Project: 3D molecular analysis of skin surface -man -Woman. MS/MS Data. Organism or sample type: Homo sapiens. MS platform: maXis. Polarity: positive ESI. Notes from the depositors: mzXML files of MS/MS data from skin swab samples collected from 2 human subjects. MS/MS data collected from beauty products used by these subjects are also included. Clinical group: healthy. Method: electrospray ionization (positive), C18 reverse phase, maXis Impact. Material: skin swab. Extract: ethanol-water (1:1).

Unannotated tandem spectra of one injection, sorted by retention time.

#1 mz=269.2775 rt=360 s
**++++ [over 50%]** 99.0782 185.0480 231.2458 267.1577 267.2052
**+++ [20 to 50%]** 127.1141 156.0474 163.1536 164.1490 197.0856 218.2233 223.1212 244.8948 253.2171

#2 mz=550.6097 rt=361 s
**++++ [over 50%]** 176.1254 194.9349 227.0559 227.2028 228.1336 272.2757 297.9492 321.9666 349.1869 472.2075 505.0604 531.3687 547.3591 548.3652

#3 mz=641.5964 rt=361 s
**++++ [over 50%]** 99.0446 151.1082 227.1309 235.1353 265.1746 291.1974 357.1557 369.2182 371.1593 415.1342 517.2656 623.4014 626.3577 639.3755

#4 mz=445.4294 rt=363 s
**++++ [over 50%]** 75.9756 187.0159 200.0299 211.9551 237.1475 241.1973 255.9598 285.1412 363.2211 398.1660 416.1975 435.8406 443.1746 443.2056

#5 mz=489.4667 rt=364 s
**++++ [over 50%]** 161.8399 227.1260 236.1068 236.1649 236.9821 255.2758 351.2205 364.8878 365.1463 366.1394 406.1668 415.1630 453.3315 487.3106

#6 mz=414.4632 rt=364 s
**++++ [over 50%]** 100.9010 175.1788 259.2045 295.2559 295.2901 296.2640 315.7419 319.1916 327.2190 353.1660 379.2809 394.1776 395.3083 412.3417

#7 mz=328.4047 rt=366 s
**++++ [over 50%]** 310.3085
**+++ [20 to 50%]** 285.2777 311.3128
**++ [5 to 20%]** 227.0411 235.0836 248.2478 250.2615 263.0857 281.2999 286.2791 291.3268 306.2116 311.3692 313.1784

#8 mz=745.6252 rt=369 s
**++++ [over 50%]** 402.3549 711.2458 743.4344
**+++ [20 to 50%]** 205.0851 227.1252 393.1986 397.2076 485.1028 527.1427 631.3285 657.8604 739.0115 742.4733 743.9097

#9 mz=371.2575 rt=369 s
**++++ [over 50%]** 88.9769 93.9877 105.0299 123.1190 153.0198 169.1167 190.0117 199.0180 213.1503 276.2634 319.0387 335.0636 355.2557 371.2585

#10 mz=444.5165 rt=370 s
**++++ [over 50%]** 142.9370 195.1157 283.2639 301.1799 328.1555 330.0904 338.3392 341.1723 353.1435 361.1760 385.2371 426.3013 426.3916 442.1694

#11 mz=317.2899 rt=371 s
**++++ [over 50%]** 315.2263
**+++ [20 to 50%]** 137.0956 144.0311 151.0937 162.8794 167.0092 223.1690 236.8044 253.2134 270.2244
**++ [5 to 20%]** 257.1805 259.1789 267.0250 312.8069

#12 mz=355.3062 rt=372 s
**++++ [over 50%]** 107.0702
**+++ [20 to 50%]** 105.0687 108.0801 134.9951 171.0084 272.2628 281.1833 313.2962 315.2953 320.2661 332.2015 347.1896
**++ [5 to 20%]** 117.0704 353.1996

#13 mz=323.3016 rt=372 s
**++++ [over 50%]** 136.0840 183.0667 217.1255 266.9405 267.2641 285.2736 286.2410 298.1796 303.2902 307.0931 321.2422
**+++ [20 to 50%]** 110.9748 176.0041 197.0466

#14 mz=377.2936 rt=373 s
**++++ [over 50%]** 297.2408
**+++ [20 to 50%]** 233.8435 269.1395 298.2406 354.6783
**++ [5 to 20%]** 148.1219 181.0556 189.8018 228.0677 243.0861 315.1905 339.1501 357.2350 375.2207

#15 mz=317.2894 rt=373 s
**++++ [over 50%]** 315.2252
**+++ [20 to 50%]** 179.1063 204.1968 229.1930 260.1215 275.1598 312.2370 315.1304
**+ [up to 5%]** 217.2618

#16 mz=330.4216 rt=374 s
**++++ [over 50%]** 295.3241 312.3258 313.3295
**+++ [20 to 50%]** 110.1482 119.0834 137.1377 151.1523 225.1052 239.9626 256.1698 268.2903 280.2963 282.3087 313.6942

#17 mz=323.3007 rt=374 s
**++++ [over 50%]** 267.2655 271.1343 321.2333
**+++ [20 to 50%]** 141.0850 143.1035 161.9714 193.1886 252.8651 264.9641 265.2459 277.0973 285.2310 285.2787
**++ [5 to 20%]** 308.7865

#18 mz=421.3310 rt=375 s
**++++ [over 50%]** 341.2652
**++ [5 to 20%]** 342.2679 343.2716
**+ [up to 5%]** 77.0215 161.1064 207.2133 211.0809 246.0235 314.0996 324.8510 337.1923 402.1940 406.1745 406.2026

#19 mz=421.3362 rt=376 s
**++++ [over 50%]** 341.2659
**+++ [20 to 50%]** 365.1356
**++ [5 to 20%]** 144.0955 177.1145 249.1828 259.1979 281.0363 284.7245 340.2979 342.2691 348.1615 376.2562 382.9477 391.2041

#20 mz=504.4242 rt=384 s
**++++ [over 50%]** 102.0900 178.9897 221.1527 255.1715 256.2439 283.2668 343.2346 353.0847 407.3347 422.1566 440.1530 465.3246 483.1862 496.7787

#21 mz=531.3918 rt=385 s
**++++ [over 50%]** 343.2428 387.2375 427.3029 529.3530 529.8206
**+++ [20 to 50%]** 237.1420 245.1369 265.2533 329.1990 340.2477 364.6722 365.1411 371.2680 409.3462

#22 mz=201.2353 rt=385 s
**++++ [over 50%]** 103.0756 118.0891 161.0944
**+++ [20 to 50%]** 88.0692 113.0241 113.9802 128.9473 145.1201 158.9598 163.1441 165.1275 183.0860 190.8950

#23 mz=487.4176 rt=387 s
**++++ [over 50%]** 407.3356 485.2921
**+++ [20 to 50%]** 102.0659 188.0956 239.1515 263.9812 319.1640 365.1452 373.2183 383.1575 396.3982 424.1826 484.2235 485.7806

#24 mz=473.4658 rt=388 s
**++++ [over 50%]** 136.9259 145.0482 163.1161 177.1230 189.1257 224.0920 239.1625 330.1165 367.1347 417.0921 449.2491 457.3664 470.2739 471.3188

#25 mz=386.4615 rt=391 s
**++++ [over 50%]** 297.2756 324.3214
**+++ [20 to 50%]** 91.0613 189.0461 373.2792
**++ [5 to 20%]** 84.0305 95.0868 185.0944 298.2794 308.1300 324.6508 339.1579 355.2711 367.2944

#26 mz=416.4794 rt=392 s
**++++ [over 50%]** 283.2609
**+++ [20 to 50%]** 284.2653 297.2767
**++ [5 to 20%]** 100.0634 110.1026 128.0472 199.1419 224.8759 227.8037 261.9191 298.3726 340.2033 395.1863 403.9488

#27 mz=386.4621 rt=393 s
**++++ [over 50%]** 283.2731 297.2804 299.2876
**+++ [20 to 50%]** 154.0606 242.1195 257.1459 263.2333 296.2796 325.1962 325.2263 329.1878 365.1013 372.3573 384.3383

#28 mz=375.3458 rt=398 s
**++++ [over 50%]** 178.9285 182.8869 227.1378 237.7799 265.8500 327.1336 327.7205 331.9088 335.4164 338.3089 345.0620 355.2343 365.1892 373.3494

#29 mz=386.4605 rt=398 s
**++++ [over 50%]** 297.2772
**+++ [20 to 50%]** 111.1156 188.0683 221.1528 275.2068 290.2791 298.2809 299.2862 351.9192 364.7900 368.1269 384.3132
**++ [5 to 20%]** 135.1146 384.1878

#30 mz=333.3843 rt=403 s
**++++ [over 50%]** 124.0862 160.1337 323.1975 331.0938 331.2152 331.2567
**+++ [20 to 50%]** 124.1261 133.0881 135.1112 145.0124 211.0991 215.1311 291.0934 322.1930

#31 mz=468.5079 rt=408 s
**++++ [over 50%]** 451.3629 452.3645
**+++ [20 to 50%]** 257.2483 283.1761 407.3340
**++ [5 to 20%]** 122.0246 133.0843 153.0746 155.0975 177.1085 209.2127 235.1944 277.2344 383.1798

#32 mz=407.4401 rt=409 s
**++++ [over 50%]** 133.0845 239.1479 257.2559
**+++ [20 to 50%]** 110.1111 132.9090 177.1127 205.0827 214.2283 297.2538 301.3052 339.4004 341.2657 363.3042 365.2310

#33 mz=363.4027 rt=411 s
**++++ [over 50%]** 127.1481 195.1229 213.2155
**+++ [20 to 50%]** 119.0967 122.1585 133.0889 151.0964 177.1100 219.0831 257.2490 275.9168 281.2415 297.2454 353.2079

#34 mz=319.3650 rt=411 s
**++++ [over 50%]** 109.0944 113.1299 127.1167 151.0950 165.1325 181.1123 299.7293
**+++ [20 to 50%]** 89.0579 133.0788 135.9195 225.1327 260.1703 283.0858 317.1301

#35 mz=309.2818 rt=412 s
**++++ [over 50%]** 179.1546 195.8979 197.1504 205.1053 205.1338 209.1201 242.2898 250.2777 267.1921 270.1431 293.0653 293.1948 307.1460 307.1879

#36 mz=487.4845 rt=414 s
**++++ [over 50%]** 255.2271
**+++ [20 to 50%]** 135.1087 158.0677 175.0948 193.0812 244.8145 256.2356 285.1316 316.6907 319.1956 381.1984 397.2975 465.1869 484.8011

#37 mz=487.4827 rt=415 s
**++++ [over 50%]** 201.0337 219.9442 266.8276 303.0729 319.6940 324.7016 328.0124 399.1843 404.2014 445.2768 467.8953 471.3882 485.2639 485.9197

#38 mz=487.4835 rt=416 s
**++++ [over 50%]** 133.0813 166.0880 188.0931 238.1424 250.2028 317.0776 341.2032 364.1517 365.2962 386.1885 395.2111 414.3989 442.8746 446.3782

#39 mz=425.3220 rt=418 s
**++++ [over 50%]** 105.0693 163.1496 199.1230 227.1353 241.2202 290.8259 356.2898 387.1828 387.2620 387.2924 397.2514 407.3368 423.2712 423.3921

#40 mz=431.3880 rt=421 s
**++++ [over 50%]** 311.2954 429.3189 431.3886
**+++ [20 to 50%]** 109.0696 183.1428 188.1067 199.1239 223.1461 226.0836 299.3227 429.2183
**++ [5 to 20%]** 205.1941 340.2004 377.9969

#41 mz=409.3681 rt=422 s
**++++ [over 50%]** 272.0538 326.2773 360.7314 398.2747 407.2766 407.3523
**+++ [20 to 50%]** 155.0951 203.0562 272.1982 279.1630 297.1749 327.2747 399.2840 407.2266

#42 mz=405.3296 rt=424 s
**++++ [over 50%]** 325.2704
**+++ [20 to 50%]** 326.2780
**++ [5 to 20%]** 119.0817 143.0423 151.0869 160.1187 275.1543 285.1759 322.8508 325.3225 377.1926 378.3308 387.9657 403.2652

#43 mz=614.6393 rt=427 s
**++++ [over 50%]** 102.0652 177.1128 283.8134 413.2048 523.3097 524.3344 553.4263 582.8561 586.5756 598.4521 603.8481 606.0113 608.9687 611.3987

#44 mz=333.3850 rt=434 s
**++++ [over 50%]** 121.1032 130.9960 151.0969 248.1547 331.1519
**+++ [20 to 50%]** 115.9539 133.9044 134.9980 154.9688 255.0861 299.1575 309.8974 331.1019 331.1990

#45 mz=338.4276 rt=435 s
**++++ [over 50%]** 135.0003 135.1252 149.1343 167.1873 171.1523 195.1387 216.0486 279.2358 284.2022 291.1954 303.3034 304.3101 316.0826 321.3050

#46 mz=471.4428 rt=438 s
**++++ [over 50%]** 133.0818 373.2161 391.3384 419.2206 460.3345 468.2910 469.2852
**+++ [20 to 50%]** 125.0990 329.2335 330.3049 352.1769 362.7212 374.2186 377.2117

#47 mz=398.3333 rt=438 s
**++++ [over 50%]** 224.0713 240.0971 244.1740 252.0768 254.0794 266.0770 293.1919 396.3658
**+++ [20 to 50%]** 131.9473 134.1000 159.1230 239.1014 240.0630 253.0745

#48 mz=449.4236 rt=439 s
**++++ [over 50%]** 166.0848 243.1493 254.1426 276.1545 287.1749 351.2063 351.7080 416.2745 438.8168 446.2907 446.7598 447.7614
**+++ [20 to 50%]** 188.0981 254.0443

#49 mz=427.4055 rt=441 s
**++++ [over 50%]** 329.1844
**+++ [20 to 50%]** 188.0952 199.1278 210.1122 254.1438 277.1608 330.1885 348.3218 396.2351 416.7983 417.3029 425.2659
**++ [5 to 20%]** 221.1376 276.1546

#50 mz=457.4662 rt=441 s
**++++ [over 50%]** 181.1871 183.1019 197.1307 254.1646 295.1981 339.3219 413.3329 448.6836 449.2992 454.2688
**+++ [20 to 50%]** 177.1149 179.0959 183.0319 206.1210

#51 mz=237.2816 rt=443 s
**++++ [over 50%]** 107.9706 111.1133 126.9842 131.0867 135.1179 137.1377 138.1322 151.1452 195.0659 219.2082 220.2094 222.1745

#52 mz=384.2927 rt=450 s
**++++ [over 50%]** 135.0030 272.0760 273.0673 274.0909 297.8870 298.2787 301.1448 323.2422 325.0048 338.3804 342.1500 353.2027 379.2065 382.3073

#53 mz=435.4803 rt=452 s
**++++ [over 50%]** 221.1400 239.1469
**+++ [20 to 50%]** 113.1316 133.0894 135.1014 153.1600 177.1102 241.2489 259.1753 285.2765 330.3034 406.2385 433.1326
**++ [5 to 20%]** 364.3592

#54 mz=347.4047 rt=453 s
**++++ [over 50%]** 133.0832 151.0995
**+++ [20 to 50%]** 77.8778 107.0131 107.0667 127.1432 134.0897 141.1603 153.1009 161.1367 241.2464 287.2009 291.1803 345.2444

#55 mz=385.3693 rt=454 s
**++++ [over 50%]** 174.1425 191.9018 253.0960 253.1941 325.2685 363.2395 364.7771 367.2859 383.2318 383.2784 383.3074
**+++ [20 to 50%]** 105.0686 217.0754 344.1703

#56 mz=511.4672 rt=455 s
**++++ [over 50%]** 210.1134 254.1417 265.1648 277.2197 304.1845 320.1980 395.2207 397.2761 495.4250 500.8370 501.1594 508.1506 508.4198 509.3714

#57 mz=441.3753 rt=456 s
**++++ [over 50%]** 133.0852 134.0972 141.0518 190.1664 231.0885 281.2498 344.2480 371.1708 371.2091 375.0028 381.2890 395.2486 400.9578 425.3976

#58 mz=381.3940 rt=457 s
**++++ [over 50%]** 95.0847 129.9611 135.0066 271.2031 309.3007 313.2081 321.8239 330.0215 339.1719 360.2159 362.2202 366.2000 379.2069 379.3387

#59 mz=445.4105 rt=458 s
**++++ [over 50%]** 125.0985 210.9016 217.1985 276.1540 308.2202 361.3249 362.3313 363.3268 434.3127 435.3127 443.2198 443.3246 443.3886 443.6640

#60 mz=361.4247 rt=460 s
**++++ [over 50%]** 151.0983 184.8909 341.3058 359.2192
**+++ [20 to 50%]** 141.8730 197.0408 249.2642 267.2653 277.9556 283.1985 287.0861 297.2448 347.3114 359.1664

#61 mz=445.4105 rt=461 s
**++++ [over 50%]** 187.1477 307.1833 311.2929 323.2352 325.1628 441.0522 443.3379
**+++ [20 to 50%]** 105.0787 291.2176 361.3293 363.3264 373.1397 392.2711 393.3556

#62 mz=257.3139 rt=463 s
**++++ [over 50%]** 182.1600 184.9773 194.1297 202.9811 205.1899 237.2205 246.0542 255.1863

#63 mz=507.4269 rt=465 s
**++++ [over 50%]** 427.3394
**+++ [20 to 50%]** 428.3365
**++ [5 to 20%]** 166.1277 180.0951 209.1133 217.1599 249.2197 315.0057 387.2224 396.7760 415.9241 427.4095 433.7022 464.3350

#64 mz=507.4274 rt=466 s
**++++ [over 50%]** 427.3397
**+++ [20 to 50%]** 428.3389
**++ [5 to 20%]** 144.0736 195.1318 269.8083 332.2295 414.1730 427.1549 427.3909 427.4305 427.4758 429.3466 430.3564 467.3760

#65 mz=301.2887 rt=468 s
**++++ [over 50%]** 258.2484
**+++ [20 to 50%]** 139.1133 158.0045 257.2479 259.2508
**++ [5 to 20%]** 104.0855 106.9697 121.1023 139.1532 158.1270 202.1824 240.2364 277.2060 299.1520

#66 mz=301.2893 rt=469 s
**++++ [over 50%]** 209.1911 213.0712 230.0728 257.2468 258.2546 259.1396 259.2581 276.2592 277.7894
**+++ [20 to 50%]** 216.1817 240.8166 241.9140 245.2432 290.1044

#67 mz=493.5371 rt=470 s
**++++ [over 50%]** 211.2394 283.1740 299.2989 343.3223 386.6784 439.3107
**+++ [20 to 50%]** 118.0906 125.1005 132.9816 177.1101 221.1337 239.1489 243.1195 334.2128

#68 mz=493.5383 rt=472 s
**++++ [over 50%]** 133.0813 177.1097 283.1722 300.3093 491.3266
**+++ [20 to 50%]** 117.0936 142.0982 155.0667 181.1889 195.0511 299.2860 315.2247 405.3717 490.2950

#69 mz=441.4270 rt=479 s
**++++ [over 50%]** 123.1205 188.0971 225.0061 243.1535 273.1820 276.1533 323.2151 329.1851 329.6906 401.2875
**+++ [20 to 50%]** 166.0877 211.1208 353.2284 408.7722

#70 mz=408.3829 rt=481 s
**++++ [over 50%]** 120.0033 172.9859 187.0070 201.9757 210.1475 232.0114 309.1843 311.2837 340.1867 364.2861 397.7952 405.7643 406.2294 406.3056

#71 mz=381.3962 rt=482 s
**++++ [over 50%]** 125.8649 135.0016 145.0161 145.8801 189.0124 236.0447 277.0919 309.0374 321.1237 337.2862 364.7800 379.2175 379.3034 379.7408

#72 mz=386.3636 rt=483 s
**++++ [over 50%]** 133.9815 216.0498 231.1452 274.1660 326.6851 347.2771 357.0680 363.7544 367.3412 375.7879 382.8256 384.2129 384.7045 386.3689

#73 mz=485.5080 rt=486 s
**++++ [over 50%]** 171.0649 177.8561 211.1466 248.1212 265.1768 266.9523 333.9504 355.3179 443.2811 446.4288 453.2786 482.2802 483.2702 483.3840

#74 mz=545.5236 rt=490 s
**++++ [over 50%]** 174.1342 179.1137 185.1179 258.9762 270.9780 279.7528 333.2021 360.2300 373.9583 377.2246 458.9354 488.4067 501.3510 506.9033

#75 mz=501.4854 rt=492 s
**++++ [over 50%]** 499.2569
**+++ [20 to 50%]** 124.0143 127.8415 226.9561 227.1360 250.1564 295.1997 362.9121 374.9088 442.3472 444.2199 459.7663 499.3702
**++ [5 to 20%]** 339.2218

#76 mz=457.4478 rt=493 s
**++++ [over 50%]** 149.1377 151.0956 169.1989 227.1211 258.0801 361.1972 375.3531 382.1213 395.3383 453.1177 453.8508 455.2126 455.2593 455.3268

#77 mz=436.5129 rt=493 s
**++++ [over 50%]** 419.3716
**+++ [20 to 50%]** 375.3452 420.3798
**++ [5 to 20%]** 133.0826 134.0944 177.1165 179.7827 195.1249 200.0375 266.9231 313.2985 315.0373 418.6676 421.3788

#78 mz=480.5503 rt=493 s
**++++ [over 50%]** 178.1098 243.9514 278.8945 303.2092 331.3158 397.3174 398.3390 419.2826 420.4038 463.3981
**+++ [20 to 50%]** 223.1294 240.1498 419.3788 443.2603

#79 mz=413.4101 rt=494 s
**++++ [over 50%]** 164.0237 265.8127 299.8681 353.3044 353.3930 392.7790 395.7660 397.4264 411.3101 411.3195
**+++ [20 to 50%]** 121.0629 212.1456 353.8121 374.7630

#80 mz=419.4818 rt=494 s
**++++ [over 50%]** 133.0848 195.1215 313.3093 353.3056 354.3063
**+++ [20 to 50%]** 111.0604 127.1509 143.9948 155.1708 189.1684 313.2036 329.2151 401.3112 409.2471

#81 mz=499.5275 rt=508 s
**++++ [over 50%]** 226.9492 324.2439 377.8621 497.3562
**+++ [20 to 50%]** 107.1013 215.1206 229.0564 393.1137 398.8393 407.1319 415.2218 439.3133 452.9820 459.2460

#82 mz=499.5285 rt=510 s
**++++ [over 50%]** 129.9834 142.0600 152.9995 192.1825 212.1512 226.9493 226.9892 279.2073 316.1261 345.7104 445.5382 467.7886 495.0117 497.3517

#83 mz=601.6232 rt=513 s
**++++ [over 50%]** 597.9079 598.4013 599.4289
**+++ [20 to 50%]** 230.1445 251.7638 285.9902 314.9943 401.2586 409.6567 509.0008 532.8575 536.7079 575.3895 599.9167

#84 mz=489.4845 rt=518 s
**++++ [over 50%]** 185.1313 219.0817 233.1173 243.9389 265.9584 354.9054 372.9043 413.2820 421.2446 445.2650 458.3255 475.3763 487.3666 487.4041

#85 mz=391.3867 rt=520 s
**++++ [over 50%]** 149.0222 167.0285
**+++ [20 to 50%]** 80.0988 114.1388 121.0255 150.0260 187.9987 195.0704 256.2676 269.7296 323.9288 328.3308 389.0977 389.3277

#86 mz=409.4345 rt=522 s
**++++ [over 50%]** 135.0016 150.9758 191.1743 222.1794 225.9353 245.9073 310.2420 326.1892 341.2741 354.0067 371.1641 395.3860 407.1926
**+++ [20 to 50%]** 322.8484

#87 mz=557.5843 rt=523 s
**++++ [over 50%]** 554.3813
**+++ [20 to 50%]** 244.1941 270.9767 356.0839 375.0520 410.4033 418.8838 490.9078 497.3702 508.7778 519.0989 553.8925 554.8746
**++ [5 to 20%]** 215.9067

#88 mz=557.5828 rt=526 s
**++++ [over 50%]** 243.9360 354.0112 533.8090 553.8843 554.3751 554.8798 555.3816
**+++ [20 to 50%]** 134.9984 222.2239 270.9766 464.9698 467.0403 467.3801 555.4232

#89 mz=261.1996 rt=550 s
**++++ [over 50%]** 122.1201 188.0922 222.1654 226.0561 243.1269 259.1181 259.1566 259.1886
**+++ [20 to 50%]** 134.9839 191.9601

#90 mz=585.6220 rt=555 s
**++++ [over 50%]** 582.6480 583.1517
**+++ [20 to 50%]** 130.8314 159.0171 227.0299 306.2622 368.4294 421.0497 514.9860 519.1450 546.0812 578.6122 583.2963 583.6570

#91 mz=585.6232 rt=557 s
**++++ [over 50%]** 315.0607 582.5424 583.0567
**+++ [20 to 50%]** 122.1176 242.9696 310.9802 311.0715 351.4225 475.0255 519.9926 545.4646 583.4894 583.5184 583.5544
